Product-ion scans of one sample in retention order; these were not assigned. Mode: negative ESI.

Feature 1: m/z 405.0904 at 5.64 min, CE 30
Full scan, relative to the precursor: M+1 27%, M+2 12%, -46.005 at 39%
strong (>30%): 226.9885 269.0324
medium (5-30%): 98.0330 288.0448 293.1130

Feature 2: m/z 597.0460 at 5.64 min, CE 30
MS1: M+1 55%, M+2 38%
strong (>30%): 116.9290 137.0252
medium (5-30%): 157.8808 326.8768 436.6852 469.4756

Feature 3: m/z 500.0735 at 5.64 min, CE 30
strong (>30%): 214.7775 439.0244 462.0943 472.0189

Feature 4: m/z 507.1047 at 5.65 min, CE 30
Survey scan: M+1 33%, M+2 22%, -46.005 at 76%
strong (>30%): 461.0994
medium (5-30%): 132.9712 176.1615 431.0497 461.1751 462.0974 505.2508

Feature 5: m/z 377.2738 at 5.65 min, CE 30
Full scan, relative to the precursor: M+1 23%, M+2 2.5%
strong (>30%): 116.9292 333.1855
medium (5-30%): 80.9658 132.0548 147.1691 185.9794 226.1038 244.7583

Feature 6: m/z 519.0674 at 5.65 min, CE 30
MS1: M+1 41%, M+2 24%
strong (>30%): 116.9295 347.0136 348.0115 349.0125
medium (5-30%): 119.0821 372.4039 463.1012

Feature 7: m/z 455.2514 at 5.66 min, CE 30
strong (>30%): 391.2352 409.2462
medium (5-30%): 54.2227 81.5082 176.6107 351.5072

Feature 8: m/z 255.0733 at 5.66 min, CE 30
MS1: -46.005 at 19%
strong (>30%): 63.0668 102.0931 120.9310 132.9093 188.1251

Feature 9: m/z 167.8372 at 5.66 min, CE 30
strong (>30%): 132.8684 167.8384
medium (5-30%): 55.0180 93.0659

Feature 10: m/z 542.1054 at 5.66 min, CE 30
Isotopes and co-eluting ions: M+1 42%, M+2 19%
strong (>30%): 61.9885
medium (5-30%): 293.9753 342.0358 416.7876

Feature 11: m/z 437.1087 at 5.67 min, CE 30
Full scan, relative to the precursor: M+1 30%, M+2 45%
strong (>30%): 269.0347
medium (5-30%): 270.0368 401.1342
weak (<5%): 287.0461

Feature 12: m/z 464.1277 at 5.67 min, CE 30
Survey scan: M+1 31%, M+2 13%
strong (>30%): 61.9886

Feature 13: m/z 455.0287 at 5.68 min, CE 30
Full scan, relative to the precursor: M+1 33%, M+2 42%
strong (>30%): 391.2365 409.2460
medium (5-30%): 100.9353 116.9288 176.2256 210.8007 236.0143 251.0559

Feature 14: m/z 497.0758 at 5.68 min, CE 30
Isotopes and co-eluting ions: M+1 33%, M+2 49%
strong (>30%): 461.0992
medium (5-30%): 100.9339 219.1765 462.1012
weak (<5%): 61.9887 94.9811 267.2323 268.2385 274.8813 422.8979 487.8111

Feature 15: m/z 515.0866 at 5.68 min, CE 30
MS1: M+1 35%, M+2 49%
strong (>30%): 347.0121
medium (5-30%): 348.0125 461.1000
weak (<5%): 346.9571

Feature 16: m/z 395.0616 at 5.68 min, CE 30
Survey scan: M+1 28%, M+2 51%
strong (>30%): 56.0714 171.9737 199.0797 226.9910 238.2401 269.0869 277.1815 278.9659 312.7614 315.3023 347.1337 358.3030 372.2147 378.8803

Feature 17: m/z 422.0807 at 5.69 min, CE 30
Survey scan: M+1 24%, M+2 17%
strong (>30%): 61.9888 80.9656 353.2030
medium (5-30%): 225.2660 248.9508 249.7394

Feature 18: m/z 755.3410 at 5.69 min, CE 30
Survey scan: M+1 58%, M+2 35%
strong (>30%): 353.2012
medium (5-30%): 90.0470 152.9967 279.2334

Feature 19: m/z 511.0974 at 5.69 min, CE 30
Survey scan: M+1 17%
strong (>30%): 146.8628 156.0657 201.0880 205.7972 263.2091 345.0505 390.3476 414.7372

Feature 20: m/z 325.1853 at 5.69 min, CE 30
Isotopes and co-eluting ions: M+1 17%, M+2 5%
strong (>30%): 325.1852
weak (<5%): 325.0522 325.0846 325.1042 325.2661 325.2863

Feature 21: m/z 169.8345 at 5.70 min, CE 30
strong (>30%): 125.0250 132.8687 134.8659 169.8349
medium (5-30%): 108.0278

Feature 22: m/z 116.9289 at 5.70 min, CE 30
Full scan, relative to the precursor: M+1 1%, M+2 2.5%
strong (>30%): 116.9290
weak (<5%): 99.9262

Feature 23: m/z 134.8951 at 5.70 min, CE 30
strong (>30%): 134.8952
medium (5-30%): 134.8676
weak (<5%): 134.0478 134.9383

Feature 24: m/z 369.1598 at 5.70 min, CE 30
strong (>30%): 95.3014 303.3368 323.3346

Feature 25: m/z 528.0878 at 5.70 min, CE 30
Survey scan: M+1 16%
strong (>30%): 61.9886
medium (5-30%): 112.8875 130.8904 139.8745 392.2360

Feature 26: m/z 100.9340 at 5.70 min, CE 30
strong (>30%): 100.9340
weak (<5%): 59.0140 73.0298

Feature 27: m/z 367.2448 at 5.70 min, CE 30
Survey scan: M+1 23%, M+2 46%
strong (>30%): 74.2028 76.8677 101.7867 108.1988 115.0040 228.2623

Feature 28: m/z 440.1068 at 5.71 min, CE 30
strong (>30%): 269.0347 270.0355 325.1849 326.1895
medium (5-30%): 116.9286 271.0333 288.0917 308.8753 354.2019

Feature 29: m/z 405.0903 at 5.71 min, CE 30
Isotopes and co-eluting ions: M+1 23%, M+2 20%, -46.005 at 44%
strong (>30%): 226.9879 269.0356 321.0785 390.1484

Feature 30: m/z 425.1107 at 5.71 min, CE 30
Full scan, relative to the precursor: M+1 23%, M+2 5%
strong (>30%): 361.1488 381.2107 425.1121
medium (5-30%): 99.9261 169.8678 245.0821 312.1382 362.1512
weak (<5%): 110.0964 148.9020 353.8614

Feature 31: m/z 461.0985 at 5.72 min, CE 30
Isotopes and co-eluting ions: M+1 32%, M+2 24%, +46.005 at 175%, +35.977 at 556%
strong (>30%): 329.0023 461.0985
medium (5-30%): 52.0136 122.8421 310.9946 347.0138

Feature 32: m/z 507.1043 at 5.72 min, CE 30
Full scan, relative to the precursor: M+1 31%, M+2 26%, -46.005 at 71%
strong (>30%): 461.0994
medium (5-30%): 329.0032 419.3695 462.1007

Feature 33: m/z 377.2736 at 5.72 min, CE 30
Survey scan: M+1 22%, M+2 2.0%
strong (>30%): 116.9289 293.1802
medium (5-30%): 162.0382 171.0593 190.0172 217.0439 358.8482

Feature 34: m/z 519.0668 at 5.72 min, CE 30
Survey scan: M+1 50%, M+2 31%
strong (>30%): 347.0132 348.0131 349.0108
medium (5-30%): 325.1821 516.3522

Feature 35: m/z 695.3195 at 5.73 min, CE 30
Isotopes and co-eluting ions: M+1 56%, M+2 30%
strong (>30%): 293.1802
medium (5-30%): 294.1838

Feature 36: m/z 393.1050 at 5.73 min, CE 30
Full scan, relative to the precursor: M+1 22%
strong (>30%): 100.9340 116.9290 180.8910 325.1848
medium (5-30%): 63.9286 330.2434 347.0135
weak (<5%): 62.0021 365.6623

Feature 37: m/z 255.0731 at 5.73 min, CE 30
strong (>30%): 72.9379 80.6936 134.2756 144.5811 159.4420

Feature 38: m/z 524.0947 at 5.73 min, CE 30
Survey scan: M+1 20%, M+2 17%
strong (>30%): 61.9886 391.2324
medium (5-30%): 58.0015 113.9152 144.9480 170.8154 277.2408 392.2390 395.9268

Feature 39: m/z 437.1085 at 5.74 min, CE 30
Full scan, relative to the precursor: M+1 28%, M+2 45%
strong (>30%): 269.0348
medium (5-30%): 270.0344
weak (<5%): 129.0431 145.1810 332.3623 382.3525 387.1343

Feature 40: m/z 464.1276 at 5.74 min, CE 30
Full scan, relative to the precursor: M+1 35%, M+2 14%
strong (>30%): 61.9886
medium (5-30%): 116.9295
weak (<5%): 75.0335 375.9309

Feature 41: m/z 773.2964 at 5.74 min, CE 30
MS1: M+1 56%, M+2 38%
strong (>30%): 293.1801
medium (5-30%): 281.2496 294.1814
weak (<5%): 283.2641

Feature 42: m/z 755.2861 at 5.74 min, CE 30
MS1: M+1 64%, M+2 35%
strong (>30%): 293.1802
medium (5-30%): 294.1849
weak (<5%): 279.2341 293.1375

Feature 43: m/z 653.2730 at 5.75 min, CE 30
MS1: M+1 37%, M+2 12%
strong (>30%): 293.1801
medium (5-30%): 173.0461 294.1849 325.1851 388.9689 503.0589
weak (<5%): 116.9295 326.1888

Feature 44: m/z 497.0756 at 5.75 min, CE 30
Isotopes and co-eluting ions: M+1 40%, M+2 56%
strong (>30%): 100.9340 116.9289 180.8909 461.0991
medium (5-30%): 274.8838 462.1004
weak (<5%): 61.9504 101.9336 132.8662 147.1814 187.8017 293.1820 400.2050 443.0889

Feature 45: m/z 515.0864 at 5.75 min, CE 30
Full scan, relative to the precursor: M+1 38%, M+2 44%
strong (>30%): 347.0124
medium (5-30%): 348.0140 461.0974
weak (<5%): 136.9672 294.1930 469.2156

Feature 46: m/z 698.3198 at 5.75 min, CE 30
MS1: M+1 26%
strong (>30%): 293.1812 294.1850 295.1804
medium (5-30%): 94.0223 128.9567 279.2335 281.2486 570.2110

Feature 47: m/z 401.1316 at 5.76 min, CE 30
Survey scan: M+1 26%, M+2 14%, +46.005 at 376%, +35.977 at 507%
strong (>30%): 269.0347
medium (5-30%): 251.0236 270.0352

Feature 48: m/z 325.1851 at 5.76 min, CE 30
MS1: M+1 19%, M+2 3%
strong (>30%): 325.1853
weak (<5%): 325.0554 325.2857

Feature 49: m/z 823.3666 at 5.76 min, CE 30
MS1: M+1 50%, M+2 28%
strong (>30%): 421.2275
medium (5-30%): 281.2499 422.2336
weak (<5%): 283.2658

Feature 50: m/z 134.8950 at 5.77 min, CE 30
strong (>30%): 134.8952
weak (<5%): 134.0478 134.8665 134.9167 134.9220 134.9398

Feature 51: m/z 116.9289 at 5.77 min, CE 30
strong (>30%): 116.9290
weak (<5%): 99.9263

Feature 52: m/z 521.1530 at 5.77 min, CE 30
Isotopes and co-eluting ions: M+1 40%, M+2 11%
strong (>30%): 100.9340 116.9289 164.8960
medium (5-30%): 80.9654 165.8967 388.9687 521.1545
weak (<5%): 101.9343

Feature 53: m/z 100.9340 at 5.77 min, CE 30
strong (>30%): 100.9340
weak (<5%): 59.0141 73.0298

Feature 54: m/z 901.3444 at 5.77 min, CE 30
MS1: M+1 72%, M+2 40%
strong (>30%): 421.2276
medium (5-30%): 422.2317

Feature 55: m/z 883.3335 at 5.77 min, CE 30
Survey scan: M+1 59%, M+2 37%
strong (>30%): 421.2275
medium (5-30%): 422.2290
weak (<5%): 331.2652

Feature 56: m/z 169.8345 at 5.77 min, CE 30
strong (>30%): 132.8686 134.8658 169.8348
medium (5-30%): 42.0055 89.1052 117.0384 125.0248

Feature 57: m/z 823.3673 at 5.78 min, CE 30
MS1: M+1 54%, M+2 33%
strong (>30%): 421.2278 422.2307
medium (5-30%): 279.2348 281.2501 423.2285
weak (<5%): 283.2624

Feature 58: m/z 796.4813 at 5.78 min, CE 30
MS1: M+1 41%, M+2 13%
strong (>30%): 421.2281
medium (5-30%): 281.2487 422.2325
weak (<5%): 168.0441 444.0822 559.1429

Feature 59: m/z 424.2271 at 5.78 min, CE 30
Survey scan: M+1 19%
strong (>30%): 80.9655 82.9613
medium (5-30%): 82.9698 424.2313
weak (<5%): 81.9650 361.1511

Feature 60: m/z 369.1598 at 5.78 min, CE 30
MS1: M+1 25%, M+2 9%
strong (>30%): 61.2250 72.2859 90.0448 90.4720 92.6950 98.7403 107.0305 149.5922 168.9892

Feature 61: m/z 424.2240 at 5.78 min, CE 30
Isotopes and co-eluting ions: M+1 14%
strong (>30%): 80.9655 82.9613
medium (5-30%): 82.9698 424.2295

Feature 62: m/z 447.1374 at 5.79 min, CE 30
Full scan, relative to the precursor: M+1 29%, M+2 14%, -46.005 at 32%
strong (>30%): 269.0343 270.0358
medium (5-30%): 271.0335
weak (<5%): 78.9583

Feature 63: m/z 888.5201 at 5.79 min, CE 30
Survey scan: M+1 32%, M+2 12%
strong (>30%): 421.2275
medium (5-30%): 422.2318
weak (<5%): 100.9158 256.8508 269.8919 589.0347 840.9819

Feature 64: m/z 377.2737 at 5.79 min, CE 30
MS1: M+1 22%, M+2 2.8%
strong (>30%): 54.9578 85.8809 116.9291 146.8780

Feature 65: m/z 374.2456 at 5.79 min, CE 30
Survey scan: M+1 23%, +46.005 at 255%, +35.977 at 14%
strong (>30%): 374.2460
weak (<5%): 374.3699

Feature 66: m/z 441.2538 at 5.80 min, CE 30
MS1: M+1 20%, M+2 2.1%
strong (>30%): 441.2545
weak (<5%): 96.9604

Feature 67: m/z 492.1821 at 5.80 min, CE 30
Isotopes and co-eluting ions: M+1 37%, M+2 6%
strong (>30%): 116.9294 433.2649 434.2677
medium (5-30%): 156.6756

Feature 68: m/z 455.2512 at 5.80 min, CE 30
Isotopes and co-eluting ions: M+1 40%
strong (>30%): 391.2354 409.2458
medium (5-30%): 352.8801 392.2418

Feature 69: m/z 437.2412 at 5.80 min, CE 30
strong (>30%): 61.9887 269.0340
medium (5-30%): 278.6815

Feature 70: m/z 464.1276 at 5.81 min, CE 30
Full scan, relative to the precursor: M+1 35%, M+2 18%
strong (>30%): 61.9886
weak (<5%): 101.9223 152.0036 352.2257 419.0549

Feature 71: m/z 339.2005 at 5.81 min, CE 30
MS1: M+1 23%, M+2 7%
strong (>30%): 339.2006
weak (<5%): 50.2910 53.1993 57.4491 59.7423 86.1374 96.1521 96.1604 149.8928 202.7237 211.0450 235.6687

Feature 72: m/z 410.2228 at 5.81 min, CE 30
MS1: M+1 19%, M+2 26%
strong (>30%): 152.9962 391.2319 392.2377
medium (5-30%): 77.9011 78.9592 131.0834 395.4871

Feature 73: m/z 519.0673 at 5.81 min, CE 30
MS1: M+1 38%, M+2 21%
strong (>30%): 348.0157 349.0114
medium (5-30%): 131.9292 314.1501

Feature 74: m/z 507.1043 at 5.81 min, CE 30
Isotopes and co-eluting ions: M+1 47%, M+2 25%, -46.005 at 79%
strong (>30%): 461.0987
medium (5-30%): 329.0039 461.1737 462.1025
weak (<5%): 291.0240

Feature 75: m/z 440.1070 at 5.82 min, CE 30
strong (>30%): 96.9601 269.0349 270.0348 271.0337
medium (5-30%): 61.9888 232.7353 250.0498 288.0895 375.1632 397.2037

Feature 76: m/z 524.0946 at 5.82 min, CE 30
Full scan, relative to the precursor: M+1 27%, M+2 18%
strong (>30%): 61.9886 391.2341
medium (5-30%): 142.8936 166.9247 222.1299 392.2386

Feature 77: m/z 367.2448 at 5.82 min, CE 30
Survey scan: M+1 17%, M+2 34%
strong (>30%): 61.2556 67.1277 122.6969 130.7686 174.8257 303.9848

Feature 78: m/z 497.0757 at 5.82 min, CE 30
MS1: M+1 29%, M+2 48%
strong (>30%): 461.0992
medium (5-30%): 94.9815 100.9339 274.8816 347.0123 462.0995
weak (<5%): 269.2492

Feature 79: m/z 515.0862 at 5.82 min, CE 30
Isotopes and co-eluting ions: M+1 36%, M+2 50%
strong (>30%): 347.0122
medium (5-30%): 348.0132 461.0998
weak (<5%): 346.9572

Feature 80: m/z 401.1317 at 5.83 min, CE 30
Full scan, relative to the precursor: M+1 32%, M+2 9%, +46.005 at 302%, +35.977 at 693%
strong (>30%): 269.0346
medium (5-30%): 251.0239 270.0354

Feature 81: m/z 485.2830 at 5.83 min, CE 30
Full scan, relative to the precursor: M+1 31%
strong (>30%): 485.2835
weak (<5%): 53.9214

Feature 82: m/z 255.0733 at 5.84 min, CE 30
strong (>30%): 60.0277 77.9156 212.9459

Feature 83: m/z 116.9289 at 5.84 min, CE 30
strong (>30%): 116.9290
weak (<5%): 99.9262

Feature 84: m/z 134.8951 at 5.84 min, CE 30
strong (>30%): 134.8951
weak (<5%): 134.0484 134.8679 134.9391 135.0316

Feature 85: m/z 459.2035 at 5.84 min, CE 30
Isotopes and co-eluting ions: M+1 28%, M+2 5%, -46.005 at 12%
strong (>30%): 50.6237 62.7083 89.3408 104.3410 142.8991 214.3107 459.2076

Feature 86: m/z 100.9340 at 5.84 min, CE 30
strong (>30%): 100.9340
weak (<5%): 59.0140 73.0298

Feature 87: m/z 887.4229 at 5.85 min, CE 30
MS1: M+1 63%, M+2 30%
strong (>30%): 485.2839
medium (5-30%): 486.2867

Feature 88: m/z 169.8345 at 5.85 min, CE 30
strong (>30%): 132.8682 134.8658 169.8343
medium (5-30%): 65.8854 81.0579 125.0251

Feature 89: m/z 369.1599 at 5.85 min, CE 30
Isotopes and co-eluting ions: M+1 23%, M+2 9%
strong (>30%): 168.9899 323.3325
medium (5-30%): 74.0253 116.9296 118.9931

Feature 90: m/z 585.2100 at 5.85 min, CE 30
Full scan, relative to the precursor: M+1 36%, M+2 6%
strong (>30%): 585.2092
medium (5-30%): 61.9887 180.8913 499.2589 539.2051 567.2042
weak (<5%): 65.0244 227.1448 273.7842 327.9219 338.7768 499.1811 534.8708 568.2020

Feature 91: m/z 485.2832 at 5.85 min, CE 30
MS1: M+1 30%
strong (>30%): 54.0329 54.1443
medium (5-30%): 54.0220 55.1583 55.4932 89.2119 151.9879 237.6989

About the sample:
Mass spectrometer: Thermo Orbitrap Exploris 120
Sample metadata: method: negative ion mode; material: sterilized milk culture; strain: isolate FR1; treatment: thermophilic isolate inoculated, 55 C for 48 hours; group: thermophile; chromatography: Reversed phase; ACQUITY UPLC HSS T3 (150 x 2.1mm,1.8um)
Study: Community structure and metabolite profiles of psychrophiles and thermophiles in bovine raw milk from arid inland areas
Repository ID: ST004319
